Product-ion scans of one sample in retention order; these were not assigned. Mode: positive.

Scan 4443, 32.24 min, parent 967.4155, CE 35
ions = {892.544: 44, 949.883: 100}

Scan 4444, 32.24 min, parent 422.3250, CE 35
ions = {189.027: 1, 242.888: 6, 280.834: 3, 316.130: 5, 367.157: 6, 381.037: 5, 381.968: 3, 391.059: 100, 392.841: 2, 393.722: 3, 400.266: 9, 405.091: 23, 407.029: 2}

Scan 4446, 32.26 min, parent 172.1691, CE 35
ions = {130.820: 100, 148.811: 10}

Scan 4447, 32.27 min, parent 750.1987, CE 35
ions = {750.130: 100}

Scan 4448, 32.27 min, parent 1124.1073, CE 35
ions = {659.525: 20, 1095.149: 52, 1124.121: 100}

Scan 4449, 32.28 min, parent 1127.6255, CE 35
ions = {1109.393: 100}

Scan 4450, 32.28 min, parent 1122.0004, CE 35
ions = {533.257: 15, 766.365: 18, 778.512: 11, 795.243: 25, 870.302: 30, 878.085: 78, 990.615: 100, 1079.663: 36}

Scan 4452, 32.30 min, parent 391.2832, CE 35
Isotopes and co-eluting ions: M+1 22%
ions = {148.966: 100, 149.846: 62, 167.937: 46, 227.187: 24, 261.837: 38, 278.736: 36, 279.948: 42, 311.029: 12, 351.121: 8}

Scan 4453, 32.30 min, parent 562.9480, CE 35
ions = {554.151: 100}

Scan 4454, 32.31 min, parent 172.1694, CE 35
ions = {90.024: 5, 130.862: 100, 154.142: 21, 154.880: 3}

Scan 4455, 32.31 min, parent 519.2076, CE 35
ions = {245.233: 37, 281.288: 28, 283.197: 100, 431.518: 60, 472.975: 74, 499.053: 30}

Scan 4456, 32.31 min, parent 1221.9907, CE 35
ions = {655.096: 16, 777.766: 9, 779.281: 6, 867.966: 6, 878.138: 41, 879.306: 9, 890.329: 22, 978.439: 15, 979.138: 12, 990.114: 40, 990.960: 14, 1090.211: 100, 1090.920: 6, 1109.228: 6}

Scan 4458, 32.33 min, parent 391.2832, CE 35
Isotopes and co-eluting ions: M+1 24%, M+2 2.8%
ions = {149.036: 100, 149.973: 76, 167.054: 50, 168.063: 9, 261.326: 32, 278.869: 35, 279.898: 78, 330.355: 11, 343.155: 16, 347.215: 18, 371.652: 8, 375.239: 12, 380.211: 23, 383.096: 15}

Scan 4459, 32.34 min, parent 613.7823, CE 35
ions = {177.166: 15, 372.892: 49, 455.122: 14, 481.249: 26, 514.943: 15, 517.522: 39, 546.655: 28, 553.521: 38, 576.260: 39, 595.024: 100, 595.776: 100}

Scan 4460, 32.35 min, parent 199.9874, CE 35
ions = {69.933: 2, 86.103: 2, 107.072: 2, 126.105: 2, 158.931: 100, 177.060: 4}

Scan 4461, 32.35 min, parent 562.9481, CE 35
ions = {271.134: 100, 312.335: 31, 398.481: 50, 521.208: 24, 525.584: 37, 544.895: 54}

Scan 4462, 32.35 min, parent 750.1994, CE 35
ions = {670.794: 57, 715.003: 100}

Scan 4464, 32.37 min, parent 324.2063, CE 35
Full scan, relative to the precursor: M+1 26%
ions = {212.166: 3, 268.146: 100}

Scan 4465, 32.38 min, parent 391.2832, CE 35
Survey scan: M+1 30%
ions = {148.993: 100, 149.977: 72, 167.112: 67, 168.029: 13, 250.207: 6, 260.774: 34, 278.901: 49, 279.931: 82, 325.068: 8, 328.667: 7, 336.190: 7, 351.124: 21, 368.814: 9, 374.140: 18}

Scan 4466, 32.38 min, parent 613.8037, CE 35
ions = {198.559: 20, 522.830: 100, 524.823: 56}

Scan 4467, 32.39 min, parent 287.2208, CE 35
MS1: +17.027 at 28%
ions = {124.992: 6, 168.816: 13, 171.031: 10, 199.115: 35, 202.186: 11, 217.925: 15, 225.060: 27, 229.134: 5, 241.251: 28, 256.139: 34, 259.216: 12, 260.942: 11, 269.068: 100, 271.230: 8}

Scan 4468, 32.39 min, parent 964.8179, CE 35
ions = {282.999: 38, 459.944: 20, 576.197: 100}

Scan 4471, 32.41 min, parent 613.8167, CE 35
ions = {219.080: 37, 415.244: 34, 455.375: 21, 462.893: 46, 527.936: 28, 533.203: 53, 572.631: 100, 589.044: 21}

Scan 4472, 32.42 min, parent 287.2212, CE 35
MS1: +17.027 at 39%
ions = {135.161: 57, 174.978: 38, 223.046: 33, 225.055: 98, 230.872: 76, 233.240: 100, 243.204: 43, 246.295: 35, 246.939: 45, 259.014: 48, 269.126: 85}

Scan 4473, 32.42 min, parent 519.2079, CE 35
ions = {187.004: 42, 476.693: 19, 483.043: 39, 500.779: 100}

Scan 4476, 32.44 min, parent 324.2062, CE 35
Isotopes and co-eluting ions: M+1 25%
ions = {212.099: 3, 268.250: 100}

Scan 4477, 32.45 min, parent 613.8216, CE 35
ions = {367.140: 43, 546.884: 100, 578.081: 21, 593.114: 24}

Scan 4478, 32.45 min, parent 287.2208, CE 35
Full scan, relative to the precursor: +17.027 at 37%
ions = {160.807: 11, 162.957: 16, 199.227: 33, 213.207: 25, 214.128: 12, 223.063: 11, 224.004: 21, 225.110: 43, 240.896: 17, 245.826: 65, 251.131: 17, 267.101: 34, 269.066: 100, 270.284: 25}

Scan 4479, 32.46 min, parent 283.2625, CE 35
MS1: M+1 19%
ions = {123.075: 5, 129.060: 3, 132.946: 11, 135.134: 17, 136.982: 6, 163.133: 4, 164.973: 17, 171.082: 7, 177.029: 29, 195.070: 5, 239.224: 8, 242.187: 5, 247.205: 24, 265.167: 100}

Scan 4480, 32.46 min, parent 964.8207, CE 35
ions = {837.046: 62, 925.432: 90, 955.314: 100}

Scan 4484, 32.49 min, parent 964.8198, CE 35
ions = {269.087: 100, 918.365: 12, 941.526: 22, 947.049: 23}

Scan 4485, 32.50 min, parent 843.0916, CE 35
ions = {748.990: 17, 789.013: 18, 818.353: 54, 823.428: 100, 833.497: 94}

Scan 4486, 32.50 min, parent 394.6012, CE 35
ions = {276.062: 69, 327.664: 100, 335.899: 24, 349.196: 23, 361.042: 58, 362.253: 54, 376.380: 20, 377.365: 42, 379.075: 49}

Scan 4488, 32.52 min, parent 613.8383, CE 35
ions = {280.862: 100, 302.217: 14, 326.900: 36, 411.101: 18, 443.268: 22, 480.203: 19, 537.655: 46, 569.429: 31, 572.711: 39, 574.061: 19, 586.853: 47, 598.330: 34}

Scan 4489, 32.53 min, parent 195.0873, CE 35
ions = {132.967: 7, 138.083: 100, 151.085: 9, 164.972: 5, 177.090: 40}

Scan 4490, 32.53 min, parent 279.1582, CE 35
ions = {148.974: 10, 167.017: 8, 174.898: 1, 181.047: 1, 204.818: 100, 233.151: 1, 234.013: 2, 235.155: 3, 238.148: 1, 248.302: 2, 250.728: 2, 252.134: 2, 261.063: 9, 270.187: 3}

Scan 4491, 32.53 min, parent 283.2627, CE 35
ions = {110.941: 11, 129.002: 14, 132.886: 7, 134.979: 30, 139.089: 7, 221.128: 6, 239.304: 4, 240.233: 14, 241.170: 27, 255.181: 4, 265.269: 100}

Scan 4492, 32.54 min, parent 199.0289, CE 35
ions = {80.965: 6, 82.070: 5, 82.953: 14, 83.933: 3, 86.008: 3, 96.968: 9, 107.002: 5, 111.032: 14, 114.096: 6, 128.095: 5, 134.884: 3, 157.991: 100, 162.958: 2, 181.011: 29}

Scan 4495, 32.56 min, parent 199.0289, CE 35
ions = {71.051: 3, 79.014: 3, 82.078: 4, 83.055: 10, 84.064: 4, 94.032: 5, 97.031: 6, 113.972: 6, 121.123: 9, 155.994: 4, 157.972: 100, 163.033: 4, 171.158: 5, 180.901: 6}

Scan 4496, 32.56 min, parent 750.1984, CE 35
ions = {289.721: 68, 421.395: 38, 687.628: 17, 694.561: 100, 713.530: 54}

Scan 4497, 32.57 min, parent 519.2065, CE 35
ions = {378.304: 23, 448.075: 100, 484.212: 83, 488.915: 16, 500.854: 29, 504.906: 40}

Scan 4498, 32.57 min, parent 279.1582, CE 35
ions = {148.952: 19, 167.027: 17, 204.831: 100, 222.888: 3, 233.050: 3, 250.980: 5, 261.068: 17, 261.930: 3}

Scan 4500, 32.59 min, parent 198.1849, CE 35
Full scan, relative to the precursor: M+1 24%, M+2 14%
ions = {67.069: 20, 68.934: 28, 81.016: 42, 82.952: 62, 92.961: 33, 95.020: 28, 96.943: 100, 106.989: 74, 114.089: 33, 121.016: 69, 125.102: 23, 127.991: 34, 177.076: 18, 179.916: 45}

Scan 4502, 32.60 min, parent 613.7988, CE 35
ions = {268.920: 85, 285.138: 60, 371.169: 23, 411.192: 17, 526.350: 100, 587.484: 17, 592.966: 48}

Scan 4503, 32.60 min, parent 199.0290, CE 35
ions = {68.978: 5, 82.945: 17, 95.028: 10, 96.892: 18, 107.049: 8, 110.936: 15, 114.014: 6, 121.119: 13, 123.049: 4, 125.047: 6, 156.138: 4, 157.948: 100, 163.162: 9, 180.949: 19}

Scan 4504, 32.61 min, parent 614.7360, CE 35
ions = {381.336: 15, 557.370: 100, 597.388: 33, 605.433: 92, 606.755: 29}

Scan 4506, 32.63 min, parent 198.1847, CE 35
ions = {57.927: 19, 78.912: 34, 81.099: 21, 83.038: 64, 96.988: 100, 106.928: 60, 110.952: 26, 121.131: 45, 125.100: 51, 127.068: 26, 135.179: 21, 156.941: 59, 180.021: 51, 181.076: 18}

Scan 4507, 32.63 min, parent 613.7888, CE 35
ions = {525.497: 30, 567.015: 100, 595.348: 17}

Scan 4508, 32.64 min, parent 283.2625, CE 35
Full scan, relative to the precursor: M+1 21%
ions = {95.118: 8, 121.074: 9, 135.006: 5, 142.978: 9, 150.889: 5, 169.086: 19, 173.168: 7, 177.084: 11, 185.125: 16, 239.292: 9, 247.297: 28, 255.118: 10, 265.204: 100, 266.936: 7}

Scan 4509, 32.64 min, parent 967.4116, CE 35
ions = {305.421: 37, 541.035: 47, 939.674: 100}

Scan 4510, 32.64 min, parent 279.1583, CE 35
ions = {149.033: 25, 166.954: 8, 183.179: 1, 201.063: 1, 204.967: 100, 215.153: 3, 221.097: 1, 232.985: 2, 237.123: 2, 237.810: 2, 243.123: 6, 261.282: 10}

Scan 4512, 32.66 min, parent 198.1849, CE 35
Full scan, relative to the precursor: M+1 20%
ions = {69.048: 71, 81.020: 64, 82.984: 79, 93.042: 70, 94.881: 28, 96.962: 93, 107.148: 50, 109.098: 42, 110.901: 64, 113.946: 57, 120.963: 100, 134.932: 53, 156.854: 73, 180.172: 38}

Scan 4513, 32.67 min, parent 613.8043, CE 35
ions = {357.391: 13, 371.441: 13, 473.334: 29, 538.028: 27, 557.257: 6, 567.592: 21, 594.348: 12, 595.037: 18, 596.050: 100, 596.950: 18}

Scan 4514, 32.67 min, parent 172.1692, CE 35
ions = {130.855: 100, 153.502: 6, 154.227: 10, 155.044: 22}

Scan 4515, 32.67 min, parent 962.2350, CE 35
ions = {944.688: 100}

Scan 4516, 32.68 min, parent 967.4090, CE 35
ions = {870.406: 100}

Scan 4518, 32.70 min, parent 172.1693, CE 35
ions = {89.982: 14, 130.958: 100, 144.165: 6, 154.167: 12, 164.186: 11}

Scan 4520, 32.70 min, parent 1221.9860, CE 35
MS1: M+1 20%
ions = {655.020: 9, 662.623: 4, 725.909: 5, 766.221: 7, 827.014: 7, 867.181: 14, 878.102: 11, 885.323: 6, 890.179: 5, 957.863: 9, 978.322: 20, 990.197: 61, 1090.029: 100, 1091.120: 15}

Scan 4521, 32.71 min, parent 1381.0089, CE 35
ions = {1273.230: 45, 1372.307: 100}

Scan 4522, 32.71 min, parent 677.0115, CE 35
ions = {207.464: 25, 617.426: 74, 649.962: 18, 658.575: 100}

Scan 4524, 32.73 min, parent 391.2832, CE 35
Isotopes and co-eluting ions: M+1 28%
ions = {149.048: 100, 150.029: 62, 166.961: 39, 252.111: 5, 260.043: 8, 260.834: 6, 278.910: 13, 280.098: 48, 351.023: 22, 373.840: 32, 374.680: 42}

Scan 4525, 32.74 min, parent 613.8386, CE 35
ions = {282.913: 19, 515.146: 39, 544.711: 38, 583.500: 12, 596.171: 100, 610.362: 29}

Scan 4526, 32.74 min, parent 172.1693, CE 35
ions = {60.053: 6, 126.152: 1, 130.965: 100, 154.092: 35}

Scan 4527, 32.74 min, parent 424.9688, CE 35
ions = {176.954: 23, 187.107: 20, 232.245: 32, 239.303: 16, 276.218: 18, 277.756: 13, 332.112: 12, 383.968: 15, 389.016: 39, 393.207: 26, 396.839: 27, 406.820: 17, 407.492: 100, 408.213: 16}

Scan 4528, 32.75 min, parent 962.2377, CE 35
ions = {598.706: 100, 939.481: 57}

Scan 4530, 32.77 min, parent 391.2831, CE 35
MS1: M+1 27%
ions = {149.061: 100, 149.835: 91, 153.855: 6, 166.905: 11, 167.999: 32, 210.095: 9, 261.846: 20, 278.754: 26, 279.716: 43, 370.076: 20, 371.233: 7, 374.364: 23, 375.353: 14}

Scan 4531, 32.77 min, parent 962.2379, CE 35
ions = {900.894: 100, 943.703: 80}

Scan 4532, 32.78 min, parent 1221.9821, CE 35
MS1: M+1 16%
ions = {737.930: 3, 778.268: 5, 865.911: 7, 878.113: 15, 879.262: 9, 890.381: 19, 958.188: 4, 978.229: 39, 990.069: 42, 991.100: 7, 1070.145: 4, 1090.176: 100, 1091.356: 5, 1215.171: 3}

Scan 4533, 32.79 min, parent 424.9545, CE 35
ions = {235.244: 80, 283.193: 14, 315.350: 100, 320.309: 15, 321.941: 13, 393.181: 18, 406.328: 72, 408.055: 19}

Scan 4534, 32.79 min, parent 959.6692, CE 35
ions = {904.691: 100}

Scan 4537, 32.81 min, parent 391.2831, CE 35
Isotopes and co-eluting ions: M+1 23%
ions = {148.958: 100, 149.952: 68, 166.970: 46, 199.993: 7, 236.802: 14, 278.329: 8, 278.941: 42, 280.045: 52, 345.726: 12, 374.242: 19, 375.305: 7}

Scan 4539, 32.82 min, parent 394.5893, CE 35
ions = {265.820: 100}

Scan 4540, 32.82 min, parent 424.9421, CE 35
ions = {308.996: 53, 324.896: 50, 383.293: 56, 392.965: 26, 407.337: 100}

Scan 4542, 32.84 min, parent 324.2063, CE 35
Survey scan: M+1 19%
ions = {212.096: 3, 268.180: 100}

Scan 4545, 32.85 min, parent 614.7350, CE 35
ions = {385.084: 25, 415.299: 18, 451.738: 30, 461.443: 26, 507.271: 27, 573.109: 24, 576.039: 16, 586.571: 100, 596.193: 56, 596.911: 96}

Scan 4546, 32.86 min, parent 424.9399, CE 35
ions = {219.166: 28, 267.210: 14, 286.825: 21, 304.133: 24, 341.286: 38, 356.931: 15, 379.092: 37, 383.244: 36, 389.274: 16, 392.997: 20, 404.299: 17, 406.442: 100, 407.236: 97, 416.462: 17}

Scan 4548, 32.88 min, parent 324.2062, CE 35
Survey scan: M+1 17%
ions = {212.121: 3, 268.142: 100}

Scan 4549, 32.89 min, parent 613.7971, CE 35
ions = {301.514: 24, 355.916: 100, 455.104: 96}

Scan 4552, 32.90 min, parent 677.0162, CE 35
ions = {232.854: 100, 482.406: 22, 521.857: 11, 661.431: 18}

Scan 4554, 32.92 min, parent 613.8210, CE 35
ions = {353.168: 55, 373.372: 100, 560.546: 65, 572.131: 53, 584.628: 94}

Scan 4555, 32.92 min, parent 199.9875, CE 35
ions = {83.235: 1, 108.148: 3, 121.987: 1, 158.928: 100, 181.302: 1}

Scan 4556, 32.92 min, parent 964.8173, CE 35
ions = {280.005: 9, 347.761: 100, 757.329: 8}

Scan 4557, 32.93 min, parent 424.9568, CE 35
ions = {187.200: 22, 379.270: 63, 384.136: 40, 403.905: 100, 407.194: 13}

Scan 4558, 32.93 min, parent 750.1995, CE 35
ions = {501.884: 92, 517.224: 43, 536.018: 15, 581.805: 35, 654.553: 100, 713.698: 71, 728.994: 33, 731.838: 34, 732.948: 59}

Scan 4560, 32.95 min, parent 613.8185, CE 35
ions = {349.305: 81, 428.874: 100, 452.523: 52}

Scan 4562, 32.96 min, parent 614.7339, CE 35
ions = {569.070: 100, 596.935: 85}

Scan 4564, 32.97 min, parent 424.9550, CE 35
ions = {294.232: 4, 314.154: 14, 335.308: 6, 343.121: 6, 355.298: 10, 359.193: 8, 368.066: 12, 370.050: 5, 380.835: 6, 383.726: 10, 396.256: 13, 397.134: 4, 406.147: 22, 407.294: 100}

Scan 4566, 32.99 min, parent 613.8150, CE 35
ions = {547.393: 100}

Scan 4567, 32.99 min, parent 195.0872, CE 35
ions = {88.938: 2, 106.996: 1, 125.076: 2, 133.030: 10, 138.035: 100, 151.130: 4, 153.909: 12, 176.991: 7, 186.006: 1}

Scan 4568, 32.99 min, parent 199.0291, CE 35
ions = {69.099: 5, 82.918: 11, 93.012: 16, 93.917: 7, 96.881: 23, 99.986: 9, 107.056: 12, 109.923: 4, 110.981: 14, 128.046: 6, 138.024: 4, 157.973: 100, 171.181: 3, 180.997: 18}

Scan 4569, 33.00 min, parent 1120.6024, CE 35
ions = {790.294: 98, 1101.952: 100}

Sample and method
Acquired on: LTQ-FT (Thermo Fisher Scientific)
Sample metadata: blank injection
Project: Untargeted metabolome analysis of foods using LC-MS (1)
